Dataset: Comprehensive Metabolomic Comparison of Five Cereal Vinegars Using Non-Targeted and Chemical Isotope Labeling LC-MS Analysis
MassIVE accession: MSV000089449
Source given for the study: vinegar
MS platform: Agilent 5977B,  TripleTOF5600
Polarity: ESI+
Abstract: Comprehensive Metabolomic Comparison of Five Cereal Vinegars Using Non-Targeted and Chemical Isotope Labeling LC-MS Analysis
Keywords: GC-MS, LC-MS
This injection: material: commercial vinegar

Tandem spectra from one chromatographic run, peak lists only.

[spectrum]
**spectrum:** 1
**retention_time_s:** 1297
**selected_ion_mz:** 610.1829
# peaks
73.047=6;
147.069=7;
221.083=37;
239.105=5;
266.998=44;
281.050=29;
326.966=9;
341.013=4;
355.073=100;
384.950=20;
400.966=16;
400.987=7;
451.205=18;
610.179=44

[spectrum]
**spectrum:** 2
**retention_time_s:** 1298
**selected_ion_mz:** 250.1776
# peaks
134.059=63;
176.098=24;
176.142=48;
188.908=100;
208.905=79

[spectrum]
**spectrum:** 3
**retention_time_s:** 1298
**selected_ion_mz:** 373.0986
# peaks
73.047=31;
74.048=4;
179.967=8;
182.115=2;
200.112=9;
206.985=5;
224.942=5;
250.968=14;
250.985=27;
251.963=7;
252.952=11;
252.967=73;
266.997=50;
267.991=8;
268.006=4;
268.997=100;
270.979=8;
281.033=3;
281.049=11;
283.048=38;
285.016=3;
287.001=20;
290.943=8;
337.193=12;
357.064=31

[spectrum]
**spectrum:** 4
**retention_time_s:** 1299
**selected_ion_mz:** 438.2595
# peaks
70.066=71;
86.099=6;
95.049=4;
116.066=2;
198.140=11;
198.152=3;
213.123=100;
323.203=28;
323.215=4

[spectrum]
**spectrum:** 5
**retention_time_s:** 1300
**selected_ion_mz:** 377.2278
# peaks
67.062=3;
70.069=2;
80.949=3;
169.057=6;
199.068=13;
215.088=5;
227.085=2;
231.097=5;
253.122=4;
257.108=6;
303.172=19;
303.195=30;
321.192=26;
321.211=23;
323.199=4;
339.210=63;
341.210=10;
357.230=7;
377.223=100

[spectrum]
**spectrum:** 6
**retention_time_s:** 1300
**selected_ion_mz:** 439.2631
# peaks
70.065=30;
71.067=22;
86.106=7;
198.141=4;
213.121=34;
214.125=23;
324.191=14;
324.201=5;
375.186=15;
393.195=56;
393.208=41;
439.268=100

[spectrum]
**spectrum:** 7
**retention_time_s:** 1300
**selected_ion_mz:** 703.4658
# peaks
335.191=11;
353.206=5;
371.208=100;
703.468=31

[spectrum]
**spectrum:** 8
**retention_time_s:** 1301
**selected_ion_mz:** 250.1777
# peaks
144.919=12;
188.907=100

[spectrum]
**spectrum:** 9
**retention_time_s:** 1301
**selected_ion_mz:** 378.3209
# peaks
71.087=3;
81.069=3;
81.076=8;
95.089=12;
119.089=3;
123.118=10;
137.141=14;
147.110=4;
243.213=10;
261.217=65;
279.234=100;
297.227=16;
322.192=17;
340.221=28

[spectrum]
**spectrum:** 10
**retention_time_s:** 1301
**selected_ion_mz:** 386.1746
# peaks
55.938=17;
56.945=8;
67.056=5;
72.938=19;
79.058=6;
83.937=6;
100.930=8;
115.956=2;
128.966=7;
138.986=2;
139.991=5;
141.122=10;
142.982=3;
143.988=11;
145.104=3;
154.003=4;
168.024=8;
168.993=8;
171.004=8;
182.039=41;
196.058=3;
197.022=3;
198.034=36;
210.025=6;
225.055=3;
227.034=18;
228.043=100;
239.042=10;
257.042=41;
270.045=7;
350.179=16;
368.167=14;
386.169=29

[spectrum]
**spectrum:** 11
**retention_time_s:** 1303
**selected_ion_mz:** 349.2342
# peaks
68.058=8;
91.052=42;
93.067=9;
105.072=30;
122.098=43;
195.133=95;
196.144=54;
296.239=100

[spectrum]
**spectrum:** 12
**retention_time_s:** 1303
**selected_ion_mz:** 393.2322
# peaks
81.073=1;
86.100=3;
95.082=3;
149.022=7;
150.027=6;
151.030=3;
186.010=1;
309.139=4;
347.174=5;
393.234=100
